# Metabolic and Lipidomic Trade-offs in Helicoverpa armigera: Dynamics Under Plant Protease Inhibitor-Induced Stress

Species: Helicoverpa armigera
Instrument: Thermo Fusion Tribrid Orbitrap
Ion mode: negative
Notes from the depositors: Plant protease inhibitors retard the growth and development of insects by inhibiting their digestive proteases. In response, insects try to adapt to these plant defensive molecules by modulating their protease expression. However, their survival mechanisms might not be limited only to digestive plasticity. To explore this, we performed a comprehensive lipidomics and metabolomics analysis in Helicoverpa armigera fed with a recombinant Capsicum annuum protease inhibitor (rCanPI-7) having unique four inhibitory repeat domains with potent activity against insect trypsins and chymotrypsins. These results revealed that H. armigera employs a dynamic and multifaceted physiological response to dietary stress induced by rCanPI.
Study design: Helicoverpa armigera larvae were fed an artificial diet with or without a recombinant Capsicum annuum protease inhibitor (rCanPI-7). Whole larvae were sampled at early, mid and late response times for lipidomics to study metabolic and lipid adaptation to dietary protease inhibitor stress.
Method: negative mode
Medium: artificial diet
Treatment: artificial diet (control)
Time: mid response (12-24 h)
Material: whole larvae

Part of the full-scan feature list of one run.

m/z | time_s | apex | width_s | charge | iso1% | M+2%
415.180 | 111 | 1.2e4 | 12 | - | - | -
830.176 | 111 | 1.1e4 | 32 | - | - | -
355.273 | 111 | 1.1e4 | 11 | - | - | -
609.239 | 111 | 9.3e3 | 12 | - | - | -
519.219 | 111 | 9.0e3 | 12 | - | - | -
580.224 | 111 | 8.6e3 | 18 | - | - | -
756.170 | 111 | 8.6e3 | 25 | - | - | -
688.263 | 111 | 8.4e3 | 18 | - | - | -
421.227 | 113 | 4.1e4 | 14 | 1 | 26 | -
575.261 | 113 | 3.3e4 | 16 | - | - | -
600.209 | 113 | 2.9e4 | 25 | 1 | 30 | 36
694.200 | 113 | 2.7e4 | 27 | 1 | 27 | -
830.532 | 113 | 2.6e4 | 11 | 1 | 39 | -
417.286 | 113 | 1.9e4 | 30 | - | - | -
559.226 | 113 | 1.9e4 | 25 | 1 | 35 | -
415.318 | 113 | 1.2e4 | 7 | - | - | -
852.514 | 113 | 1.0e4 | 9 | - | - | -
876.537 | 113 | 9.9e3 | 9 | - | - | -
500.184 | 113 | 8.5e3 | 9 | - | - | -
872.578 | 113 | 8.5e3 | 7 | - | - | -
944.158 | 113 | 8.2e3 | 20 | - | - | -
746.214 | 115 | 5.1e4 | 28 | 1 | 26 | -
491.235 | 115 | 3.3e4 | 12 | 1 | 23 | -
578.227 | 115 | 1.4e4 | 25 | - | - | -
627.214 | 115 | 1.4e4 | 27 | - | - | -
834.266 | 115 | 1.3e4 | 27 | - | - | -
356.258 | 115 | 1.2e4 | 11 | - | - | -
662.211 | 115 | 1.2e4 | 27 | - | - | -
621.196 | 115 | 1.0e4 | 23 | - | - | -
533.226 | 115 | 8.6e3 | 27 | - | - | -
393.276 | 117 | 4.7e4 | 12 | 1 | 18 | -
814.201 | 117 | 2.6e4 | 23 | 1 | 30 | -
643.249 | 117 | 1.1e4 | 18 | - | - | -
876.172 | 117 | 1.1e4 | 21 | - | - | -
485.279 | 117 | 1.0e4 | 11 | - | - | -
950.176 | 117 | 9.4e3 | 16 | - | - | -
405.242 | 118 | 3.3e4 | 16 | 1 | 23 | 31
402.242 | 118 | 3.1e4 | 12 | 1 | 14 | -
668.197 | 118 | 1.8e4 | 28 | 1 | 27 | -
435.248 | 118 | 1.6e4 | 14 | - | - | -
